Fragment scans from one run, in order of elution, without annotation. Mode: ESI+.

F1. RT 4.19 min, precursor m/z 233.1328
strong (>30%): 191.0884 218.1064 233.1345
medium (5-30%): 91.0533 105.0669 106.0791 111.0752 117.0686 118.0948 131.0870 142.0147 155.0756 178.0799 179.0882 203.0839 204.0944 205.1012 217.1006 219.1387 225.7504
weak (<5%): 141.1301 219.1946

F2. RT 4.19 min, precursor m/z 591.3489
strong (>30%): 278.1922
medium (5-30%): 155.0859 178.0779 233.1323 279.1937
weak (<5%): 91.0564 180.0858 189.0873 192.0902 205.1053 206.1044 218.1143 234.1319 235.1508 258.1289 278.1454 287.2163 418.8881 418.9410 527.0732 564.8503 589.3820

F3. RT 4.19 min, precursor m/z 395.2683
strong (>30%): 118.0862 190.1248 278.1809
medium (5-30%): 74.9573 88.8766 118.1142 119.0885 128.9562 149.0652 172.9444 216.1151 216.1355 219.1269 232.0635 233.1277 279.1907 281.1373 328.9853 347.2018 349.2385 361.2544 378.4150

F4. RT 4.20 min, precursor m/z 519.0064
strong (>30%): 123.1159 211.0368 278.1852 279.1841 292.9213 328.9925 360.2312 392.9297 498.4947 498.9771 507.4874 507.9936 510.0074 510.5058
medium (5-30%): 315.1084 485.2812 517.4736

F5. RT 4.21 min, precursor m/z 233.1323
strong (>30%): 117.0724 137.1345 192.0952 205.1010 218.1132 220.1168 233.1295
medium (5-30%): 91.0526 105.0680 197.0086 206.1130
weak (<5%): 178.9804

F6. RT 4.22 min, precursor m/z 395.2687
strong (>30%): 118.0867 119.0884 393.3002
medium (5-30%): 117.8745 240.9289 260.9151 278.1851 279.1940 329.1944 352.1758
weak (<5%): 327.0446

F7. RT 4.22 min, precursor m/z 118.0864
strong (>30%): 118.0856
medium (5-30%): 118.1228

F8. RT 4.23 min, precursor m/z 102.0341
strong (>30%): 79.0160 88.0228 97.0272 100.0314
medium (5-30%): 100.0732

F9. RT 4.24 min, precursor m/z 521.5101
strong (>30%): 125.0312 202.1083 215.0612 235.1260 247.9341 267.1362 273.1811 283.0002 335.0161 341.2414 420.6759 425.7799 437.9295 462.0831 498.4846 507.4995 507.9888 509.9981 511.5211 516.5195
medium (5-30%): 410.2381 428.1542

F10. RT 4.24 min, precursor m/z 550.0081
strong (>30%): 133.9705 161.0340 162.9975 197.0336 220.9965 228.9155 247.9354 250.9105 299.9238 313.2019 336.8671 337.1189 368.7704 403.1342 406.2215 520.0315 526.9939 527.0242 527.5020 529.1058 540.4886 541.0109

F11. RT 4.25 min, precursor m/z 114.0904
strong (>30%): 114.0925
medium (5-30%): 83.9321

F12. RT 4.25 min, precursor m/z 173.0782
strong (>30%): 155.1057 173.0789
medium (5-30%): 114.0915 119.0884 129.0916 140.0363 142.1895 144.1166 154.9769 155.9734 165.0522 170.2023

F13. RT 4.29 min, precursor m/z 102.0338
strong (>30%): 84.9596 88.0212 90.0216
medium (5-30%): 79.0194 87.9345 97.0124 97.0300

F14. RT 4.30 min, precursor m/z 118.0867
strong (>30%): 118.0854
medium (5-30%): 81.2366 106.0237

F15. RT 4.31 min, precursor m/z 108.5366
strong (>30%): 98.5130
medium (5-30%): 88.5059 95.0139 99.4755 99.5330

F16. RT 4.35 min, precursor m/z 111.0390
strong (>30%): 79.0170 87.0038 88.0203 97.0281 99.0160 102.0336
medium (5-30%): 92.0435

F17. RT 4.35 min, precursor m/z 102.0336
strong (>30%): 79.0194 83.0529 84.9605 87.9905 88.0249 97.0303
medium (5-30%): 83.1054

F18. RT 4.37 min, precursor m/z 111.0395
strong (>30%): 77.9961 83.9048 88.0211 90.0103 97.0272 99.0157 105.0171 109.0397

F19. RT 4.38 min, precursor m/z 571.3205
strong (>30%): 135.9775 137.0972 139.0782 202.1074 202.1310 296.0837 324.2106 333.0143 367.8740 371.2208 372.2103 372.2412 390.8714 397.2287 468.9846 486.9861 528.1324 571.3228
medium (5-30%): 242.9325 297.1999 470.8118 519.9999

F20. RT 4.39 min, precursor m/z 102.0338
strong (>30%): 79.0182 80.0193 84.9588 88.0230 97.0278
medium (5-30%): 87.9942 88.1155

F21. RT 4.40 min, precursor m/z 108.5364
strong (>30%): 77.9978 87.0068 97.5163 98.1712 98.5125 98.5372 98.6010 99.5310 99.7930
medium (5-30%): 98.4274 98.6149 98.8005

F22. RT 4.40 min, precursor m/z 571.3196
strong (>30%): 125.1002 162.0928 202.1052 257.1556 302.9682 331.1848 371.2371 427.2293 454.8260 487.9825 494.7423 505.8362 524.8027 531.5141 545.9515 562.0190 566.9500 568.3425 568.8165 571.3209
medium (5-30%): 293.0540 365.0389

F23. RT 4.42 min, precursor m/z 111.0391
strong (>30%): 87.0051 89.0154 96.0076 97.0281 99.0145 100.0354 101.0360 102.0316 108.9629
medium (5-30%): 88.0222

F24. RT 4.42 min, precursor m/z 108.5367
strong (>30%): 81.0344 87.0031 98.0156
medium (5-30%): 98.0451

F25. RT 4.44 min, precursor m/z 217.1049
strong (>30%): 106.0320 148.0306 155.0661 169.1251 193.1215 197.9920 205.0896 207.9378 217.1059
medium (5-30%): 200.0786

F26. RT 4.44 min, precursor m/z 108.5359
strong (>30%): 88.0203 90.9426 96.0067 97.0340 99.9102
medium (5-30%): 95.0100 97.8759

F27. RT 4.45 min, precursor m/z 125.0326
strong (>30%): 97.0340 107.9505 125.0325

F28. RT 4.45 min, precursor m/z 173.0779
strong (>30%): 136.9832 173.0773
medium (5-30%): 113.0957 114.0873 150.1131 154.9646 156.9657

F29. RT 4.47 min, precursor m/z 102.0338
strong (>30%): 79.0167 88.0223 97.0284
medium (5-30%): 84.9588

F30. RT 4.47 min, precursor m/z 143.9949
strong (>30%): 82.0208 82.9425 84.9599 100.0275 111.0397
medium (5-30%): 97.0321

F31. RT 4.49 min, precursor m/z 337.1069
strong (>30%): 239.0903 242.1803 294.9527 337.1078
medium (5-30%): 97.1104 121.0599 151.0915 202.1066 219.1299 251.9383 279.0114 279.0878 295.0654 297.1091 318.1223 319.2986 323.9531 335.1364 335.3366

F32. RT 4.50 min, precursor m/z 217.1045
strong (>30%): 97.0615 133.9315 158.1585 217.1061
medium (5-30%): 97.9940 126.9974

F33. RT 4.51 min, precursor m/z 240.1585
strong (>30%): 82.0271 83.0511 107.0457 167.1044 180.9940 223.1207
medium (5-30%): 148.0258 163.1043 175.9824 201.1459
weak (<5%): 231.0078

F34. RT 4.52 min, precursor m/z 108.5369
strong (>30%): 98.4965 98.5133
medium (5-30%): 87.9122 97.5144 104.5430 105.5148

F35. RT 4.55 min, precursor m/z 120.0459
strong (>30%): 79.0266 84.9601 88.0241 100.0315 102.9857 103.0563

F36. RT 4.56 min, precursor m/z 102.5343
strong (>30%): 88.0226 97.0276
medium (5-30%): 79.0195

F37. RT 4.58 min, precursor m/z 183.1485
strong (>30%): 95.0876 97.9659 112.9520 113.9621 123.0828 131.9716 137.1042 143.9950 146.9924 156.1376 159.9681 165.9961 183.1473
medium (5-30%): 157.1451 160.1951 161.0593 180.8282 180.8523

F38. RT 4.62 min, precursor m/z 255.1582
strong (>30%): 135.0750 151.0768 154.0982 195.1390 255.1622
medium (5-30%): 109.0626 121.0993 126.1073 135.1166 139.0723 149.1337 150.1350 150.9742 151.1501 167.1429 195.0630 196.1391 197.1454 197.1956 237.1545 239.1487 240.1612

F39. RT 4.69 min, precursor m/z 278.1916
strong (>30%): 105.0689 106.9860 117.0794 191.0853 203.0903 205.1099 220.9315 221.1148 233.1272 278.1927
medium (5-30%): 80.9503 149.0215 149.0919 156.0852 207.0587

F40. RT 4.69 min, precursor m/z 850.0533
strong (>30%): 372.2029 807.9905
medium (5-30%): 163.1220 245.9301 258.9663 283.1207 288.9100 320.9223 355.2078 374.9348 388.9166 431.9463 439.3161 451.8926 454.2241 467.2040 532.8486 560.9637 675.9693 778.8736 788.3841 808.9943

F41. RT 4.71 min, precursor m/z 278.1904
strong (>30%): 117.0720 129.0713 261.1367 278.1928
medium (5-30%): 180.0138 195.9525 201.1599 204.0916 234.1243 236.0140
weak (<5%): 234.2460

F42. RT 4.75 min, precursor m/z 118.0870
strong (>30%): 118.0859
medium (5-30%): 107.5173 107.9299
weak (<5%): 105.5230

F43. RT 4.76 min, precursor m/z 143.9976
strong (>30%): 103.0543 121.9693 143.9993

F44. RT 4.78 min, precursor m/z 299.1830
strong (>30%): 299.1867
medium (5-30%): 180.9487 191.0856 204.8906 239.0782 240.1676 245.1035 257.2388 264.0976 268.9887

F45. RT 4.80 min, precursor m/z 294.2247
strong (>30%): 171.1322 194.9854 200.0675 211.0599 235.0866 254.0537 271.0399 277.2146 278.1952 279.2008

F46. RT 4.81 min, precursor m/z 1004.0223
strong (>30%): 216.1035 249.1567 360.9523 420.3420 456.7700 458.9053 565.1057 569.7417 630.8842 641.6855 671.0350 673.1584 816.9783 838.5750 842.7654 880.1822 913.6283 933.0126 943.8098 943.9902 944.2007 944.9950

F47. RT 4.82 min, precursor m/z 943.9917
strong (>30%): 943.9910
medium (5-30%): 120.9943 233.1185 268.1673 423.3837 431.1542 441.3685 474.8969 481.2474 500.2627 520.7936 583.3932 598.6846 626.0049 635.3958 662.1860 667.4244 754.8226 756.7136 800.6614 831.8183 835.0551

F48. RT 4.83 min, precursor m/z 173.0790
strong (>30%): 114.0894 151.9307 154.9745 173.0786
medium (5-30%): 155.9760

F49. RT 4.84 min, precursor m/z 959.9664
strong (>30%): 959.9625
medium (5-30%): 140.0740 176.0562 345.1341 360.9860 395.2501 471.2130 485.1101 559.1100 565.3746 677.2335 705.8859 710.9814 778.6570 782.8008 816.4038 833.6251 839.0522 865.3992 941.4836 957.9774 957.9995

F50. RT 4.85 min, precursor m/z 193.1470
strong (>30%): 82.0666 83.0736 127.0600 135.0403 136.0726 138.1278 139.1310 140.9482 160.0642 171.0827 187.9953 188.9997
medium (5-30%): 156.9557 157.9710

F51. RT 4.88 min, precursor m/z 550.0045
strong (>30%): 87.0420 115.9635 177.1102 220.9079 305.8574 320.9294 321.9487 322.8732 373.0548 382.8947 387.0604 395.4794 407.0795 470.8808 487.8990 510.0162 526.9924 527.2830 531.4958 532.0045 540.0359 541.5198

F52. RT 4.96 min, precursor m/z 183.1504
strong (>30%): 97.9684 114.0618 124.0905 141.9554 143.9926 156.1389 158.1559 159.9686 167.1506

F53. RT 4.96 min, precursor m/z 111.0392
strong (>30%): 87.0049 88.0232 92.9402 96.0062 99.0130
medium (5-30%): 99.8525

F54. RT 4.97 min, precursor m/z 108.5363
strong (>30%): 87.0012 90.0065 95.0080 100.0751
medium (5-30%): 98.8934

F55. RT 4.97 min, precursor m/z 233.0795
strong (>30%): 194.9769 196.9941 216.9633 217.1039 217.1391 224.9713 233.0804
medium (5-30%): 215.0146 227.9570

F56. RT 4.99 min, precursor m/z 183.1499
strong (>30%): 120.9134 141.9579 155.0810 156.1399 156.1598 159.9647 162.0017 167.1018 183.1474
medium (5-30%): 177.9844 179.9818
weak (<5%): 80.0122

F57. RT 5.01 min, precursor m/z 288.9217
strong (>30%): 95.0856 98.9844 168.9882 189.0053 215.0847 220.9333 245.1593 247.0493 248.9025 252.1655 255.0560 268.9460 273.2404 287.1523
medium (5-30%): 263.1033

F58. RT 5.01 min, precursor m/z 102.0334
strong (>30%): 79.0195 84.9588 88.0226 97.0281
medium (5-30%): 90.0160 99.0774 100.0295 100.0573

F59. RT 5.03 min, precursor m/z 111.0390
strong (>30%): 77.9961 88.0258 97.0282 99.0133 107.0128 109.0356 111.0387
medium (5-30%): 79.0195 87.9458 92.1066 96.0126

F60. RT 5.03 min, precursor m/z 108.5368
strong (>30%): 87.0068 87.5045 96.0067 97.5144 98.5116

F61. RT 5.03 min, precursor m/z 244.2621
strong (>30%): 244.2646
medium (5-30%): 140.1494 178.0190 202.0604 202.9119

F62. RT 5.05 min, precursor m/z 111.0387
strong (>30%): 74.9779 87.0012 88.0242 96.0093 97.0297 98.0136 99.0120 108.0187
medium (5-30%): 77.9961 87.9737 88.1061 105.0171

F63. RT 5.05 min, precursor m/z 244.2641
strong (>30%): 229.0418 244.2615
medium (5-30%): 107.0868 107.9650 167.1429 202.1931 205.0156 207.0501 207.0730 227.1923 239.1455

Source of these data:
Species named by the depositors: Homo sapiens
MS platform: maXis
Preparation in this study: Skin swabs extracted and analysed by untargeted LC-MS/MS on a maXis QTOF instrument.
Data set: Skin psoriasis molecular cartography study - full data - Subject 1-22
